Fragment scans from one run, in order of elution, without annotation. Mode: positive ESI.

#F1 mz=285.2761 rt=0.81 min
m/z | abundance
---: | ---:
115.0818 | 807
135.1301 | 192
153.1232 | 403
171.1377 | 826
200.1055 | 615
209.8934 | 999
244.9891 | 826
255.0593 | 596
265.2383 | 634

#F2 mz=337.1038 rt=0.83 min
m/z | abundance
---: | ---:
147.0809 | 164
187.0806 | 123
219.0510 | 109
223.9801 | 99
236.7632 | 123
299.3104 | 140
303.2972 | 106
305.8398 | 112
325.7213 | 17
326.2675 | 150
337.1054 | 999

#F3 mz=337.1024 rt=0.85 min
m/z | abundance
---: | ---:
239.2287 | 113
244.9982 | 137
270.0505 | 131
275.8839 | 87
291.2086 | 105
295.1174 | 39
318.0973 | 76
318.8752 | 110
334.6503 | 58
335.1821 | 82
335.2186 | 139
337.1032 | 999

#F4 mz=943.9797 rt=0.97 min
m/z | abundance
---: | ---:
261.0858 | 381
283.1443 | 356
337.1050 | 254
365.1263 | 330
445.9693 | 347
662.3104 | 279
663.6480 | 372
679.9647 | 330
705.4006 | 279
708.4540 | 169
712.0715 | 152
764.7023 | 305
791.4329 | 271
795.0204 | 169
798.5767 | 161
827.1926 | 254
828.5784 | 229
852.9084 | 305
864.7780 | 203
867.7363 | 271
891.7148 | 212
943.9833 | 999

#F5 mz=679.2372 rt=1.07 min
m/z | abundance
---: | ---:
337.1094 | 641
338.1035 | 273
365.1356 | 999
365.1720 | 389
366.1349 | 305
366.1615 | 358
367.1447 | 337
383.1653 | 294
391.9615 | 421
406.4840 | 389
409.1448 | 568
417.0410 | 452
526.8059 | 463
538.0667 | 347
545.5811 | 221
559.9324 | 410
562.8569 | 368
639.8945 | 305
646.6436 | 158
654.0387 | 337

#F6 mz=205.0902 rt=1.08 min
m/z | abundance
---: | ---:
74.9143 | 247
118.0665 | 379
128.9530 | 170
130.9678 | 241
143.0702 | 252
146.0647 | 258
147.0421 | 55
147.0686 | 247
159.0882 | 263
161.9021 | 313
165.9974 | 203
182.9761 | 181
188.0700 | 999
189.0318 | 269
189.0770 | 412
196.0769 | 192

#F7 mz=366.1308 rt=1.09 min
m/z | abundance
---: | ---:
114.9556 | 756
175.1465 | 390
218.0885 | 414
224.2002 | 951
231.0979 | 244
247.1302 | 902
264.8716 | 414
266.8576 | 219
275.0544 | 682
278.7871 | 999
323.2434 | 292
326.1628 | 756
345.2291 | 390
349.2308 | 341
362.4117 | 658

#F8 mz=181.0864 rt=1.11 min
m/z | abundance
---: | ---:
111.8991 | 378
113.9612 | 369
118.9395 | 432
136.0639 | 531
141.9554 | 999
142.9655 | 306
159.9693 | 378

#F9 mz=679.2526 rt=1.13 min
m/z | abundance
---: | ---:
156.9244 | 374
204.9801 | 113
309.9958 | 209
317.0405 | 304
319.0637 | 313
327.0697 | 330
337.1109 | 348
365.1351 | 999
366.1436 | 678
367.1297 | 226
421.7734 | 287
447.0547 | 313
455.0522 | 209
534.1268 | 400
547.9456 | 148
571.5878 | 452

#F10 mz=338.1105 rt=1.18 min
m/z | abundance
---: | ---:
134.8642 | 184
172.0289 | 141
180.8504 | 201
188.8954 | 120
226.1689 | 162
236.2460 | 162
242.0942 | 137
293.1991 | 171
296.0004 | 145
313.1966 | 171
333.0577 | 90
333.7991 | 102
336.2144 | 171
336.2727 | 184
338.1118 | 999

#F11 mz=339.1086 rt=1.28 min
m/z | abundance
---: | ---:
97.1007 | 121
123.0774 | 110
129.1453 | 113
144.9524 | 127
157.0989 | 34
158.2085 | 65
165.8643 | 158
169.8430 | 141
230.8440 | 79
256.9187 | 127
258.8844 | 98
263.0029 | 118
280.8582 | 82
281.1385 | 73
319.1595 | 34
322.0711 | 39
336.9868 | 73
337.1041 | 999
337.1928 | 96
337.2403 | 84
337.3280 | 53
339.1116 | 107

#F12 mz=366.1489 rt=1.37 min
m/z | abundance
---: | ---:
164.1820 | 448
173.1271 | 827
185.8088 | 655
188.0674 | 637
242.0159 | 672
243.0922 | 637
244.1050 | 913
306.2507 | 655
319.1597 | 810
327.2354 | 637
330.2088 | 999
331.0919 | 586
337.1789 | 551
345.1853 | 207
351.1645 | 620
358.0720 | 207

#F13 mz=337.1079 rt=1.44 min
m/z | abundance
---: | ---:
186.8820 | 148
192.8771 | 142
226.9148 | 58
227.1307 | 87
274.0294 | 151
275.2299 | 100
289.0426 | 161
292.9504 | 71
296.2059 | 32
297.0388 | 122
300.8793 | 151
309.0540 | 90
314.1025 | 116
331.7840 | 139
335.1969 | 119
337.1047 | 999

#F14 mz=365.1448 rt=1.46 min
m/z | abundance
---: | ---:
167.0918 | 714
196.2109 | 999
202.0753 | 607
209.0405 | 482
216.8530 | 571
216.9996 | 749
217.0230 | 446
243.1015 | 178
253.1173 | 482
297.1620 | 642
312.6822 | 714
326.3356 | 161
341.1846 | 446
345.8621 | 803
349.2720 | 500
363.1665 | 732

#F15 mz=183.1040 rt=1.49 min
m/z | abundance
---: | ---:
79.0474 | 273
97.9715 | 242
126.9651 | 273
128.9576 | 164
132.9616 | 195
138.1029 | 343
141.9596 | 819
142.8133 | 234
143.9979 | 312
159.9632 | 226
159.9883 | 351
161.9706 | 304
166.9528 | 258
183.1030 | 999

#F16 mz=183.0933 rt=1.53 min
m/z | abundance
---: | ---:
95.9762 | 230
97.9700 | 341
98.8797 | 341
123.0465 | 317
130.9654 | 341
139.9569 | 380
141.9574 | 824
141.9813 | 269
142.0840 | 174
143.9548 | 333
145.9269 | 412
157.9732 | 269
159.9707 | 999
161.9706 | 301
163.9753 | 293
173.9003 | 246

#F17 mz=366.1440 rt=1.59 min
m/z | abundance
---: | ---:
178.1143 | 322
187.8488 | 361
241.0203 | 256
294.2150 | 250
338.8647 | 223
341.1916 | 374
366.1400 | 999

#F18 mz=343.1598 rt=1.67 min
m/z | abundance
---: | ---:
105.0317 | 435
153.9467 | 46
163.0787 | 999
163.1634 | 157
164.0865 | 370
169.0968 | 342
183.1001 | 305
183.1486 | 102
233.0750 | 250
256.1281 | 407
261.0247 | 361
287.0392 | 259
322.1675 | 250
325.1323 | 351
335.3715 | 92
341.2577 | 416

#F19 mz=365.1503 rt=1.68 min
m/z | abundance
---: | ---:
211.1147 | 431
233.1662 | 999
243.1077 | 255
276.0623 | 627
280.0482 | 666
283.1209 | 548
305.1717 | 646
311.9365 | 392
318.9284 | 588
344.1504 | 960
345.9176 | 784
357.7177 | 255
363.0338 | 686
363.2537 | 646

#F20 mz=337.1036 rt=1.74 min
m/z | abundance
---: | ---:
144.9621 | 88
173.9608 | 49
175.1151 | 101
175.1599 | 29
177.0483 | 46
192.8936 | 48
223.0546 | 70
228.8375 | 53
230.9137 | 59
237.0542 | 35
245.0636 | 44
269.0017 | 104
277.2145 | 102
291.1000 | 55
293.1922 | 59
296.1954 | 82
297.0009 | 68
304.9181 | 77
313.2035 | 62
329.1896 | 102
335.2113 | 55
337.1042 | 999

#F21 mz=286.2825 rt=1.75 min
m/z | abundance
---: | ---:
121.1048 | 791
140.9169 | 660
143.1609 | 942
195.1808 | 867
216.2146 | 528
219.2101 | 716
224.0754 | 188
237.2259 | 867
253.2125 | 546
264.9205 | 999
267.0531 | 697
269.1127 | 735
271.1768 | 678
284.0259 | 302
284.0997 | 302

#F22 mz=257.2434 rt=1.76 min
m/z | abundance
---: | ---:
101.9552 | 362
111.0859 | 379
143.1013 | 267
154.9560 | 344
163.1457 | 405
173.8007 | 52
194.0896 | 456
195.9128 | 327
199.1689 | 422
207.1801 | 388
221.1563 | 362
230.0132 | 276
233.0265 | 310
234.9415 | 379
237.2136 | 310
242.0600 | 301
257.2451 | 999

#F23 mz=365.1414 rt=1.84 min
m/z | abundance
---: | ---:
156.0628 | 290
184.8223 | 419
194.0339 | 467
199.8378 | 596
235.9705 | 709
239.0654 | 644
240.2362 | 564
245.0665 | 161
255.1224 | 709
255.9146 | 403
269.9293 | 870
271.8587 | 709
299.1896 | 548
323.1684 | 355
324.1602 | 387
327.0190 | 419
332.7921 | 999

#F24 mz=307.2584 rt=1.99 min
m/z | abundance
---: | ---:
221.0114 | 260
229.1629 | 374
241.0269 | 341
242.0012 | 333
246.1273 | 244
285.0231 | 219
305.1754 | 999

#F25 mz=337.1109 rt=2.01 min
m/z | abundance
---: | ---:
130.9976 | 815
132.9824 | 591
136.1152 | 937
141.9253 | 917
160.8734 | 122
180.8423 | 876
184.1089 | 143
199.9928 | 958
209.8847 | 999
221.1090 | 937
223.1008 | 611
226.1090 | 204
227.1727 | 754
245.0014 | 632
246.8648 | 673
258.1646 | 999
295.1962 | 795
297.0731 | 754
330.3246 | 550
331.2295 | 754
331.6825 | 143

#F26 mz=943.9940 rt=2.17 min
m/z | abundance
---: | ---:
246.2741 | 191
286.1095 | 42
357.3943 | 262
386.9891 | 184
404.6925 | 135
419.1004 | 305
635.1007 | 333
640.8770 | 177
655.1746 | 298
684.7848 | 453
703.1194 | 177
736.6964 | 298
752.1510 | 234
756.3106 | 35
772.2562 | 191
778.0135 | 276
778.1190 | 71
855.9983 | 234
871.4815 | 276
871.8987 | 149
929.7157 | 283
944.0074 | 999

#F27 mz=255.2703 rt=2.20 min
m/z | abundance
---: | ---:
139.1154 | 863
163.1458 | 749
169.9106 | 454
195.9101 | 818
231.0560 | 999
237.2260 | 659
237.9224 | 818
239.2043 | 704
241.9363 | 340
253.0986 | 908

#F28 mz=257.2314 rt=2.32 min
m/z | abundance
---: | ---:
103.0716 | 888
148.8459 | 510
153.1329 | 510
159.1400 | 999
163.1127 | 977
177.0510 | 799
189.1525 | 799
197.1153 | 799
214.2175 | 999
237.2167 | 266

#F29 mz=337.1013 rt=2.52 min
m/z | abundance
---: | ---:
210.7966 | 30
225.1161 | 148
264.8943 | 176
332.3928 | 94
337.1034 | 999

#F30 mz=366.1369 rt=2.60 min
m/z | abundance
---: | ---:
173.9793 | 622
189.0595 | 999
221.0795 | 471
231.2315 | 245
253.9479 | 320
287.1407 | 829
305.1720 | 339
313.7252 | 735
320.1740 | 923
336.2946 | 773
353.0281 | 792

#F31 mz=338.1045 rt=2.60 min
m/z | abundance
---: | ---:
77.9015 | 358
91.0611 | 466
183.0976 | 175
206.0873 | 408
226.8728 | 316
231.2436 | 316
239.0350 | 308
252.9846 | 433
264.0823 | 316
280.1585 | 300
313.9050 | 383
316.8670 | 108
317.0229 | 75
318.1934 | 350
336.2655 | 67
336.2946 | 258
338.1067 | 999

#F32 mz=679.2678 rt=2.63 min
m/z | abundance
---: | ---:
112.0615 | 194
132.9641 | 137
281.1055 | 381
337.1049 | 862
339.2101 | 424
341.2144 | 244
365.1351 | 999
367.1453 | 194
385.0420 | 309
386.9502 | 323
407.0425 | 230
486.0780 | 280
497.9980 | 194
517.5468 | 201
520.2671 | 273
574.9670 | 151
588.4703 | 223
593.6381 | 316
608.0886 | 338
638.6071 | 309
638.7177 | 79
659.4871 | 402

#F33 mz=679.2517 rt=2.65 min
m/z | abundance
---: | ---:
175.0440 | 147
200.9198 | 246
211.0916 | 344
241.0484 | 352
243.2629 | 147
243.9525 | 123
247.9259 | 344
321.0290 | 319
337.1062 | 737
365.1357 | 999
366.1311 | 164
367.1372 | 279
378.9266 | 180
380.2993 | 147
431.0575 | 360
461.0495 | 393
519.6765 | 401
521.9702 | 393
527.8114 | 188
563.9428 | 410
565.0635 | 279
578.0343 | 369

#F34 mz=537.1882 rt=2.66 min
m/z | abundance
---: | ---:
181.0055 | 458
285.1003 | 431
291.0762 | 348
291.1780 | 339
337.1036 | 999
337.1380 | 302
337.2184 | 275
338.1139 | 275
341.2324 | 211
343.1137 | 202
365.1454 | 330
366.1273 | 312
366.9618 | 376
367.2478 | 183
410.0027 | 422
427.2765 | 367
438.0151 | 412
454.5511 | 174
470.0677 | 229
493.1015 | 367
507.1934 | 202
516.1118 | 348

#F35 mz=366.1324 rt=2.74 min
m/z | abundance
---: | ---:
155.9287 | 588
176.8366 | 431
193.0899 | 490
200.0632 | 451
216.2469 | 803
283.0775 | 784
291.0424 | 999
301.1140 | 902
302.7949 | 451
305.8816 | 490
305.9999 | 745
319.1632 | 902
337.8036 | 235
342.2481 | 607
350.0688 | 686
350.3630 | 451

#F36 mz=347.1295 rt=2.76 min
m/z | abundance
---: | ---:
145.0485 | 221
154.0580 | 250
163.0721 | 284
183.0680 | 221
185.0844 | 999
186.0868 | 278
195.0253 | 318
211.0918 | 290
212.0790 | 290
223.0578 | 244
231.8372 | 221
233.0935 | 295
242.0849 | 284
251.0352 | 238
282.9638 | 290
299.1247 | 244
307.0245 | 238
318.0408 | 216
321.0721 | 267
327.2139 | 227
345.1559 | 278
345.2520 | 227

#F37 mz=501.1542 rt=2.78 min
m/z | abundance
---: | ---:
137.0620 | 105
181.0486 | 130
183.0950 | 125
193.0901 | 115
235.0851 | 105
244.1705 | 113
250.0839 | 125
265.3162 | 103
266.8811 | 125
267.9454 | 118
284.8654 | 100
291.1988 | 118
295.0767 | 120
331.0921 | 108
345.6665 | 120
358.9239 | 113
376.3551 | 110
388.1453 | 128
388.9731 | 113
412.8333 | 120
498.2379 | 113
501.1613 | 999

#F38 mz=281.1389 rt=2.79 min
m/z | abundance
---: | ---:
143.9337 | 229
161.0225 | 397
166.0363 | 275
167.0663 | 381
173.9925 | 320
194.9781 | 214
201.0470 | 145
223.0044 | 328
223.1679 | 412
239.0813 | 374
243.0553 | 252
251.0921 | 374
251.1205 | 221
261.2342 | 191
264.1245 | 145
265.1055 | 183
265.1411 | 297
273.1111 | 252
279.1169 | 175
281.1416 | 999

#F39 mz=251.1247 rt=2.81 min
m/z | abundance
---: | ---:
209.0725 | 221
213.0831 | 231
229.9924 | 206
231.0561 | 110
233.0723 | 151
235.0882 | 311
249.0651 | 90
249.1154 | 331
251.1271 | 999

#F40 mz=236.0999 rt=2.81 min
m/z | abundance
---: | ---:
77.0833 | 505
94.9594 | 505
170.9604 | 279
175.0758 | 161
177.9660 | 118
179.0030 | 365
188.9283 | 591
197.0401 | 398
201.0103 | 591
214.1070 | 999
218.0537 | 408
219.1072 | 376
219.9388 | 440
221.1269 | 311
234.0974 | 344

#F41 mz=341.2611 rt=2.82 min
m/z | abundance
---: | ---:
105.0354 | 752
114.1422 | 371
163.0781 | 968
164.0811 | 391
169.0892 | 412
181.0512 | 391
182.0596 | 412
185.2206 | 350
189.0542 | 505
194.1314 | 412
209.1560 | 474
220.9583 | 628
229.1570 | 299
250.1216 | 360
279.1268 | 484
281.0988 | 474
297.0938 | 319
323.2263 | 360
339.1184 | 999
339.2467 | 330
339.2761 | 360
341.2623 | 453

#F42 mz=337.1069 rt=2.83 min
m/z | abundance
---: | ---:
124.0466 | 99
225.1105 | 85
239.0504 | 85
251.0288 | 68
251.0919 | 68
252.0927 | 93
254.1731 | 55
256.8487 | 11
269.0703 | 76
273.1306 | 112
284.1234 | 55
291.1171 | 76
305.0711 | 123
313.0592 | 80
313.9085 | 42
330.1003 | 102
335.1422 | 108
335.2223 | 85
337.1074 | 999

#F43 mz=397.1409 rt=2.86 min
m/z | abundance
---: | ---:
139.9805 | 315
176.0619 | 377
185.0174 | 412
199.0734 | 245
219.0657 | 394
223.0963 | 237
259.0606 | 386
263.0352 | 289
283.1478 | 421
300.2305 | 280
305.0049 | 228
309.1449 | 237
330.0785 | 202
347.1330 | 377
355.0615 | 263
356.9805 | 289
367.1716 | 324
377.0809 | 228
395.1164 | 394
395.1955 | 210
395.2747 | 333
397.1448 | 999

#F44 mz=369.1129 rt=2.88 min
m/z | abundance
---: | ---:
153.0124 | 198
191.0076 | 419
192.9822 | 279
223.1202 | 478
240.0979 | 287
241.1105 | 294
252.0991 | 257
255.2151 | 228
282.1308 | 125
283.0442 | 375
283.1447 | 169
312.8692 | 132
313.7534 | 125
314.0497 | 81
331.0775 | 330
345.0413 | 345
345.0709 | 169
349.1832 | 198
366.1962 | 198
367.1417 | 242
367.1970 | 632
369.1142 | 999

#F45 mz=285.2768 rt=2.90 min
m/z | abundance
---: | ---:
165.0860 | 209
176.0091 | 191
195.1752 | 275
209.1125 | 311
211.0916 | 185
221.1001 | 257
225.1104 | 263
229.1266 | 203
230.0887 | 269
237.8823 | 197
243.1729 | 227
243.2381 | 311
259.1279 | 269
265.1416 | 407
266.1497 | 209
267.0596 | 323
267.1637 | 383
269.1192 | 233
283.1109 | 227
283.1505 | 999
283.2717 | 197
285.2772 | 748

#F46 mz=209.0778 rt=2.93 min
m/z | abundance
---: | ---:
109.0645 | 729
135.1161 | 479
141.0728 | 958
149.0571 | 999
149.0963 | 875
165.0936 | 916
179.0294 | 416
179.1333 | 333
193.1340 | 958
194.0617 | 562
207.1370 | 833

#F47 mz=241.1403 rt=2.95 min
m/z | abundance
---: | ---:
127.0862 | 272
147.8373 | 379
158.9980 | 303
161.0954 | 288
172.1567 | 272
180.1790 | 182
189.1223 | 340
195.1001 | 272
196.9699 | 250
197.1180 | 416
199.9532 | 235
202.1262 | 272
205.1167 | 340
221.0319 | 348
223.1407 | 227
224.0961 | 303
227.0435 | 242
227.0855 | 303
238.9886 | 227
239.1048 | 379
239.1671 | 363
241.1425 | 999

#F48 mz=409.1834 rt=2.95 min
m/z | abundance
---: | ---:
164.0544 | 346
185.0768 | 435
186.0907 | 415
205.0227 | 465
211.1407 | 326
221.0755 | 504
237.1154 | 534
239.1148 | 267
241.1503 | 376
250.0740 | 445
251.0601 | 406
268.0850 | 396
279.1663 | 366
289.1708 | 356
321.2072 | 198
327.1487 | 534
385.0648 | 356
387.2473 | 287
393.3379 | 356
406.3114 | 317
407.1945 | 297
409.1802 | 999

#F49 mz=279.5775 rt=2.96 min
m/z | abundance
---: | ---:
157.0665 | 513
175.9932 | 652
186.9689 | 402
189.0785 | 541
211.0713 | 555
215.9190 | 555
223.0664 | 666
225.1252 | 500
233.0659 | 486
237.0602 | 999
238.0357 | 569
247.2525 | 444
258.0908 | 875
259.0605 | 638
259.1310 | 541
261.1083 | 430
263.0868 | 486
263.2094 | 638
265.1440 | 624
271.0259 | 444
277.1080 | 472
277.1845 | 735

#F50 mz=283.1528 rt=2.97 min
m/z | abundance
---: | ---:
77.0466 | 124
97.0988 | 188
105.0715 | 165
126.0697 | 153
135.0768 | 175
149.9990 | 127
155.1071 | 172
166.0566 | 137
166.9889 | 108
167.1098 | 137
169.1357 | 210
190.0816 | 216
203.0895 | 178
235.0940 | 115
263.0869 | 127
263.1192 | 134
265.1117 | 111
265.1441 | 134
268.2742 | 115
281.0018 | 121
281.1356 | 191
283.1565 | 999

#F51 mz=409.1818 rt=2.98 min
m/z | abundance
---: | ---:
126.0943 | 201
136.0617 | 170
151.0686 | 129
152.0389 | 187
195.1057 | 178
206.0929 | 165
210.0923 | 165
251.1202 | 183
309.2043 | 129
320.0776 | 152
324.0566 | 187
324.2824 | 254
341.0634 | 138
342.2369 | 165
355.0352 | 250
366.0512 | 268
369.0274 | 138
372.0656 | 183
373.1567 | 138
403.9000 | 174
407.1505 | 187
409.1820 | 999

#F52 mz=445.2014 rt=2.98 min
m/z | abundance
---: | ---:
105.0691 | 296
117.9065 | 335
133.1017 | 223
145.1011 | 322
153.0714 | 276
156.1450 | 250
173.0982 | 256
173.1349 | 322
189.0977 | 335
195.1419 | 223
235.1337 | 237
247.1240 | 296
248.1454 | 283
249.0774 | 276
265.1426 | 999
283.1176 | 263
284.1501 | 315
324.1104 | 270
358.1132 | 388
382.8382 | 250
443.1705 | 302
443.2208 | 230

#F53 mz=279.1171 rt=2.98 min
m/z | abundance
---: | ---:
115.0347 | 327
115.0582 | 692
120.0776 | 634
147.1147 | 711
151.0539 | 788
172.9699 | 826
176.8127 | 577
212.0701 | 903
231.1133 | 557
236.2581 | 749
241.0516 | 788
245.7964 | 269
245.9150 | 250
261.1631 | 653
263.1353 | 538
264.1371 | 999
277.1349 | 864
279.1176 | 788

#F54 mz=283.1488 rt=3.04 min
m/z | abundance
---: | ---:
139.0075 | 73
139.0380 | 84
153.0568 | 78
165.0888 | 76
181.0522 | 87
181.9066 | 101
205.0829 | 79
207.1001 | 67
215.2035 | 65
217.0293 | 68
219.0206 | 65
223.0876 | 74
224.9554 | 65
225.1075 | 89
240.1411 | 67
241.0210 | 76
251.0834 | 93
264.8204 | 74
265.1371 | 209
281.0722 | 68
281.1411 | 280
283.1506 | 999

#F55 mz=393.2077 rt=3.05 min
m/z | abundance
---: | ---:
114.1039 | 167
135.0770 | 133
195.1004 | 118
197.1156 | 133
223.1382 | 124
234.0183 | 124
242.9964 | 105
245.1387 | 108
250.0870 | 167
251.1268 | 164
259.0545 | 127
259.1058 | 130
280.7820 | 118
289.0674 | 170
298.0552 | 111
330.0464 | 118
331.1103 | 111
341.0712 | 118
351.0678 | 118
359.2106 | 121
383.4230 | 176
393.2085 | 999

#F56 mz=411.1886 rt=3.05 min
m/z | abundance
---: | ---:
110.0772 | 265
117.9369 | 190
143.1682 | 265
151.0345 | 185
209.0207 | 175
209.0840 | 215
235.0760 | 190
243.1298 | 255
261.0638 | 185
269.1261 | 245
270.0182 | 190
274.1745 | 240
283.1414 | 175
338.1150 | 220
363.1026 | 175
369.2152 | 180
377.1161 | 240
395.1089 | 185
395.1762 | 235
408.6946 | 235
408.9280 | 215
409.1829 | 999

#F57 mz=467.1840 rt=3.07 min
m/z | abundance
---: | ---:
153.1281 | 516
199.0987 | 806
211.1524 | 886
239.1242 | 629
240.9342 | 919
254.0652 | 661
257.1071 | 886
268.0820 | 484
268.9659 | 500
279.1173 | 580
279.1666 | 596
284.1670 | 742
309.1800 | 516
321.0649 | 645
360.1086 | 725
405.1051 | 757
421.1279 | 822
425.0909 | 999
428.2606 | 612
464.1963 | 548
464.6810 | 596
464.7882 | 516

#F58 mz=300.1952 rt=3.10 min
m/z | abundance
---: | ---:
139.0779 | 583
145.0221 | 777
149.0622 | 708
151.0736 | 736
177.1015 | 610
191.1122 | 680
192.1178 | 569
201.0047 | 680
204.1092 | 555
205.0316 | 569
229.0245 | 860
240.2336 | 708
245.1265 | 736
254.0685 | 763
257.2496 | 583
258.0784 | 666
263.1356 | 763
267.0949 | 583
273.0649 | 624
280.1286 | 999
281.0905 | 680
282.1342 | 597

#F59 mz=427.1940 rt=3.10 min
m/z | abundance
---: | ---:
104.1088 | 679
109.0647 | 604
139.9289 | 481
144.0913 | 567
147.0811 | 579
187.1080 | 691
189.0186 | 641
191.0654 | 542
232.0040 | 715
249.9768 | 542
267.1542 | 370
281.1355 | 629
313.0770 | 395
336.0868 | 395
351.0416 | 481
371.2372 | 469
381.0182 | 382
409.2137 | 469
425.1465 | 493
425.2119 | 765
425.2824 | 999
427.1917 | 432

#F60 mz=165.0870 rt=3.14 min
m/z | abundance
---: | ---:
103.0573 | 588
105.0755 | 435
106.0427 | 658
109.0624 | 423
119.0893 | 388
124.9902 | 611
125.9874 | 423
132.9959 | 400
163.0717 | 999
165.0872 | 470

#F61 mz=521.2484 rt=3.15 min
m/z | abundance
---: | ---:
133.0579 | 436
141.0704 | 666
195.1027 | 528
249.1121 | 471
251.1293 | 620
267.1546 | 471
275.0049 | 390
277.1114 | 402
279.1228 | 804
295.1478 | 379
307.0762 | 540
321.1392 | 379
323.1075 | 448
341.1328 | 551
344.1132 | 517
347.0917 | 482
358.0864 | 597
387.1255 | 482
466.0111 | 712
512.2029 | 528
519.1542 | 999
519.2086 | 482

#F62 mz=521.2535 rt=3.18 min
m/z | abundance
---: | ---:
151.0345 | 269
162.0520 | 243
219.1025 | 487
225.1434 | 250
229.9199 | 256
232.0524 | 282
234.0852 | 340
261.1151 | 307
267.1249 | 403
296.1271 | 269
314.8473 | 320
320.1242 | 295
329.1826 | 295
337.1237 | 295
348.1575 | 314
366.1434 | 352
367.2062 | 307
379.1324 | 397
480.4818 | 275
505.2997 | 288
519.1472 | 263
521.2582 | 999

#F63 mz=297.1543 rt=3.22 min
m/z | abundance
---: | ---:
115.0582 | 545
119.0503 | 666
130.9816 | 742
131.0477 | 818
133.1063 | 666
139.0847 | 848
163.0795 | 621
176.9953 | 606
186.0475 | 621
190.0843 | 727
195.1029 | 621
199.1014 | 545
216.9908 | 575
220.0815 | 999
227.2025 | 787
247.1149 | 681
249.0899 | 621
251.1170 | 545
251.1390 | 636
258.0844 | 696
280.1423 | 772
295.1436 | 575

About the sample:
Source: Homo sapiens
Acquired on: maXis
This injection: clinical group: healthy; material: skin swab; extract: ethanol-water (1:1); method: electrospray ionization (positive), C18 reverse phase, maXis Impact
Dataset: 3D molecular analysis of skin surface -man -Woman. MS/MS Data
